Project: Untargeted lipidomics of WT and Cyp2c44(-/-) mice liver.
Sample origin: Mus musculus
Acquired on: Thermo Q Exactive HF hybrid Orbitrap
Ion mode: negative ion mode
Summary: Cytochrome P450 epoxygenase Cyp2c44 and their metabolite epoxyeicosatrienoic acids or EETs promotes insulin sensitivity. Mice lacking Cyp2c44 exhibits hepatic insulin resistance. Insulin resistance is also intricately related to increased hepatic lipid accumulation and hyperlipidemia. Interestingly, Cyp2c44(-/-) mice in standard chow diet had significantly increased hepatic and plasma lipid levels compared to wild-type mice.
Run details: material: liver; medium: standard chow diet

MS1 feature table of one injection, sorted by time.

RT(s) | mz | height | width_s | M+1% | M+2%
270 | 429.3227 | 1.1e5 | 29 | - | -
271 | 1019.6117 | 6.2e5 | 6 | 56 | -
271 | 469.3540 | 5.8e5 | 12 | 28 | -
271 | 632.3180 | 5.5e5 | 7 | 33 | -
271 | 1083.6639 | 4.9e5 | 5 | 62 | -
271 | 379.2860 | 3.7e5 | 8 | 37 | -
271 | 554.3025 | 2.7e5 | 7 | 32 | 28
271 | 504.3095 | 2.4e5 | 7 | - | -
271 | 243.1966 | 2.4e5 | 7 | - | -
271 | 313.2756 | 1.9e5 | 11 | - | -
271 | 527.3590 | 1.7e5 | 39 | 33 | -
271 | 531.2873 | 9.0e4 | 5 | - | -
271 | 678.3090 | 7.8e4 | 5 | - | -
273 | 441.3228 | 4.6e5 | 12 | - | -
273 | 480.3332 | 2.5e5 | 6 | - | -
273 | 552.3317 | 1.3e5 | 7 | - | -
273 | 407.2924 | 8.9e4 | 5 | - | -
273 | 481.2792 | 8.8e4 | 6 | - | -
274 | 341.2704 | 1.6e5 | 8 | - | -
275 | 571.2891 | 8.7e5 | 6 | 28 | 8
275 | 614.3464 | 8.4e5 | 6 | 31 | -
275 | 471.3487 | 1.4e5 | 5 | - | -
276 | 542.3481 | 1.0e5 | 5 | - | -
277 | 496.2688 | 4.3e5 | 7 | 28 | -
279 | 434.2375 | 5.2e5 | 5 | 30 | -
279 | 317.2130 | 4.2e5 | 6 | - | -
279 | 528.2738 | 3.3e5 | 6 | - | -
279 | 345.2444 | 1.8e5 | 7 | - | -
279 | 443.1545 | 8.9e4 | 57 | - | -
280 | 544.2665 | 3.1e5 | 6 | 23 | -
280 | 648.3526 | 1.2e5 | 10 | - | -
280 | 223.1707 | 8.3e4 | 6 | - | -
280 | 347.2363 | 7.6e4 | 12 | - | -
281 | 392.2928 | 1.6e5 | 7 | - | -
281 | 369.3132 | 9.3e4 | 6 | - | -
282 | 293.2129 | 8.5e5 | 6 | 20 | -
282 | 438.2633 | 4.0e5 | 6 | 22 | -
282 | 411.2163 | 7.5e4 | 5 | - | -
283 | 341.2131 | 4.8e5 | 5 | 25 | -
283 | 257.2126 | 2.4e5 | 10 | - | -
283 | 658.3344 | 1.6e5 | 6 | - | -
283 | 406.2734 | 1.3e5 | 6 | - | -
284 | 347.2600 | 3.5e5 | 6 | - | -
284 | 493.2971 | 1.8e5 | 6 | - | -
284 | 668.3780 | 7.7e4 | 5 | - | -
286 | 461.2680 | 1.1e5 | 9 | - | -
287 | 614.3467 | 6.7e5 | 6 | 32 | -
287 | 662.3680 | 9.5e4 | 9 | - | -
288 | 299.2601 | 3.3e5 | 22 | 21 | -
288 | 248.9608 | 1.9e5 | 23 | - | -
288 | 225.0132 | 1.5e5 | 50 | - | -
288 | 580.2897 | 1.1e5 | 9 | - | -
288 | 560.3002 | 7.6e4 | 10 | - | -
289 | 339.2009 | 8.8e5 | 10 | 21 | -
289 | 552.3320 | 6.3e5 | 9 | 37 | 8
289 | 469.3333 | 2.0e5 | 5 | - | -
289 | 554.2885 | 8.7e4 | 5 | - | -
289 | 452.2794 | 8.6e4 | 6 | - | -
291 | 317.2132 | 7.2e5 | 6 | 22 | -
291 | 269.2128 | 5.3e5 | 7 | 20 | -
291 | 597.3053 | 3.7e5 | 7 | 34 | -
291 | 323.2602 | 2.4e5 | 7 | 23 | -
291 | 413.2922 | 1.1e5 | 7 | - | -
292 | 522.2844 | 1.9e5 | 7 | 27 | -
292 | 669.3255 | 1.5e5 | 8 | 31 | -
292 | 559.3053 | 8.4e4 | 5 | - | -
293 | 341.2132 | 1.1e6 | 5 | 23 | -
294 | 506.2894 | 8.1e5 | 5 | 28 | -
294 | 509.2893 | 7.1e5 | 7 | 30 | -
294 | 381.3021 | 4.2e5 | 7 | 27 | -
294 | 347.2600 | 1.8e5 | 11 | - | -
294 | 445.2730 | 1.0e5 | 10 | - | -
295 | 337.2067 | 1.0e6 | 6 | 16 | -
295 | 526.2948 | 1.0e6 | 6 | 28 | -
295 | 483.2739 | 4.1e5 | 6 | - | -
295 | 714.3851 | 9.3e4 | 11 | - | -
297 | 373.2755 | 2.7e5 | 6 | - | -
297 | 479.3384 | 2.5e5 | 6 | 34 | -
297 | 325.2758 | 1.5e5 | 11 | - | -
297 | 373.1663 | 1.0e5 | 5 | - | -
298 | 464.2786 | 4.6e5 | 7 | 27 | -
298 | 271.2282 | 3.4e5 | 8 | 21 | -
298 | 264.1609 | 3.3e5 | 21 | 14 | -
298 | 614.3462 | 2.5e5 | 6 | - | -
298 | 490.2966 | 1.3e5 | 5 | - | -
299 | 590.3106 | 8.4e5 | 8 | 29 | -
299 | 608.3186 | 6.2e5 | 6 | 30 | -
299 | 480.2739 | 4.9e5 | 6 | - | -
299 | 1035.6645 | 3.7e5 | 5 | - | -
299 | 480.3098 | 2.7e5 | 6 | 36 | -
299 | 530.3030 | 2.4e5 | 6 | - | -
299 | 384.2554 | 1.7e5 | 5 | - | -
299 | 552.3100 | 1.5e5 | 5 | - | -
299 | 393.3018 | 1.5e5 | 7 | - | -
299 | 418.3083 | 1.2e5 | 6 | - | -
299 | 676.3059 | 9.3e4 | 5 | - | -
300 | 550.3526 | 1.5e5 | 6 | 46 | -
300 | 321.2442 | 1.2e5 | 7 | - | -
301 | 451.3437 | 3.5e5 | 8 | 24 | -
303 | 784.4268 | 2.6e5 | 10 | 50 | -
303 | 299.0966 | 2.0e5 | 5 | - | -
303 | 798.4427 | 1.9e5 | 8 | 47 | -
303 | 650.3684 | 1.6e5 | 7 | 40 | -
303 | 539.3217 | 1.5e5 | 14 | - | -
303 | 626.3319 | 1.1e5 | 10 | - | -
303 | 664.3473 | 8.9e4 | 19 | - | -
304 | 443.3504 | 6.9e5 | 6 | - | -
304 | 339.2008 | 2.8e5 | 6 | - | -
304 | 444.3340 | 1.6e5 | 5 | - | -
304 | 450.2633 | 8.2e4 | 5 | - | -
305 | 526.2947 | 5.8e5 | 6 | 28 | -
305 | 582.3055 | 9.5e4 | 10 | - | -
306 | 532.3051 | 4.0e5 | 5 | 26 | -
306 | 392.2640 | 2.0e5 | 5 | - | -
306 | 423.3488 | 1.5e5 | 13 | - | -
306 | 664.3837 | 1.4e5 | 6 | 46 | -
306 | 954.4473 | 1.3e5 | 20 | - | -
306 | 734.3893 | 9.1e4 | 11 | - | -
307 | 520.2664 | 2.2e5 | 6 | - | -
307 | 768.3951 | 1.6e5 | 11 | 44 | -
307 | 511.3265 | 1.5e5 | 8 | - | -
307 | 748.4056 | 9.3e4 | 8 | - | -
309 | 616.3625 | 5.4e5 | 5 | - | -
309 | 509.2893 | 2.0e5 | 6 | - | -
309 | 337.2758 | 1.4e5 | 16 | - | -
309 | 710.3890 | 1.2e5 | 7 | - | -
309 | 670.3585 | 8.7e4 | 15 | - | -
310 | 696.3734 | 5.8e5 | 8 | 33 | 16
310 | 383.2811 | 3.7e5 | 13 | 25 | -
310 | 680.3781 | 1.8e5 | 8 | 55 | -
310 | 380.2812 | 1.4e5 | 5 | - | -
310 | 409.2368 | 9.2e4 | 5 | - | -
311 | 381.2322 | 7.9e5 | 5 | - | -
311 | 594.3412 | 7.1e5 | 5 | - | -
311 | 634.3344 | 5.1e5 | 3 | 23 | -
311 | 616.3258 | 2.5e5 | 7 | - | -
311 | 556.3183 | 2.2e5 | 5 | - | -
311 | 572.3848 | 1.2e5 | 5 | - | -
311 | 684.3761 | 1.0e5 | 11 | - | -
312 | 416.2810 | 9.3e5 | 5 | 29 | -
312 | 608.3540 | 2.8e5 | 4 | - | -
312 | 506.3245 | 1.9e5 | 5 | - | -
312 | 437.3282 | 1.3e5 | 15 | - | -
312 | 459.2241 | 1.1e5 | 90 | - | -
313 | 540.1056 | 1.0e6 | 8 | - | -
313 | 319.2283 | 4.3e5 | 5 | - | -
314 | 538.2173 | 4.4e5 | 6 | - | -
314 | 544.4783 | 4.3e5 | 6 | - | -
314 | 612.3517 | 2.5e5 | 5 | - | -
314 | 584.3548 | 2.1e5 | 6 | - | -
314 | 510.2845 | 1.8e5 | 6 | - | -
314 | 259.1677 | 1.6e5 | 4 | - | -
314 | 470.3494 | 1.5e5 | 6 | - | -
314 | 542.4138 | 1.5e5 | 9 | - | -
314 | 557.3216 | 1.5e5 | 9 | - | -
314 | 471.3341 | 1.1e5 | 10 | - | -
314 | 311.1508 | 1.0e5 | 12 | - | -
314 | 498.3890 | 8.4e4 | 19 | - | -
315 | 968.6157 | 5.0e5 | 4 | - | -
315 | 1103.6509 | 3.5e5 | 6 | 44 | -
315 | 1025.6363 | 2.7e5 | 4 | - | -
315 | 336.2552 | 2.6e5 | 5 | - | -
315 | 258.9162 | 2.4e5 | 4 | - | -
315 | 258.9245 | 1.6e5 | 4 | - | -
315 | 582.3403 | 1.5e5 | 5 | - | -
316 | 513.3809 | 9.7e4 | 27 | - | -
317 | 432.3335 | 1.2e6 | 5 | 29 | -
317 | 395.3170 | 7.3e5 | 15 | 26 | -
317 | 552.2937 | 6.1e5 | 6 | - | -
317 | 592.3244 | 2.1e5 | 7 | - | -
317 | 423.3123 | 1.6e5 | 8 | - | -
317 | 399.2753 | 9.7e4 | 6 | - | -
317 | 468.3770 | 9.6e4 | 6 | - | -
319 | 656.3782 | 1.1e6 | 4 | 38 | -
319 | 1119.6847 | 3.2e5 | 7 | 66 | -
319 | 499.3646 | 2.1e5 | 30 | - | -
319 | 468.3411 | 1.0e5 | 16 | - | -
320 | 485.3369 | 5.9e5 | 5 | - | -
320 | 425.2586 | 4.7e5 | 5 | - | -
320 | 413.3281 | 4.5e5 | 7 | 30 | -
320 | 275.2019 | 4.3e5 | 6 | - | -
320 | 507.3684 | 2.0e5 | 15 | - | -
320 | 722.3897 | 1.8e5 | 5 | - | -
320 | 375.1280 | 1.3e5 | 7 | - | -
320 | 590.3111 | 1.2e5 | 7 | - | -
320 | 954.4468 | 1.2e5 | 11 | - | -
320 | 482.3571 | 1.1e5 | 14 | - | -
320 | 483.3329 | 9.9e4 | 19 | - | -
320 | 704.3787 | 7.8e4 | 9 | - | -
320 | 216.0132 | 7.6e4 | 15 | - | -
321 | 407.3170 | 8.5e5 | 6 | 26 | -
321 | 439.3431 | 6.1e5 | 10 | 32 | -
321 | 341.3067 | 4.3e5 | 6 | 22 | -
321 | 1010.5103 | 2.1e5 | 15 | 51 | -
321 | 285.2437 | 2.0e5 | 6 | - | -
321 | 718.3933 | 1.4e5 | 9 | - | -
321 | 494.3932 | 9.2e4 | 7 | - | -
321 | 906.4613 | 9.0e4 | 21 | - | -
321 | 527.3597 | 9.0e4 | 5 | - | -
322 | 726.4206 | 7.8e5 | 7 | 49 | -
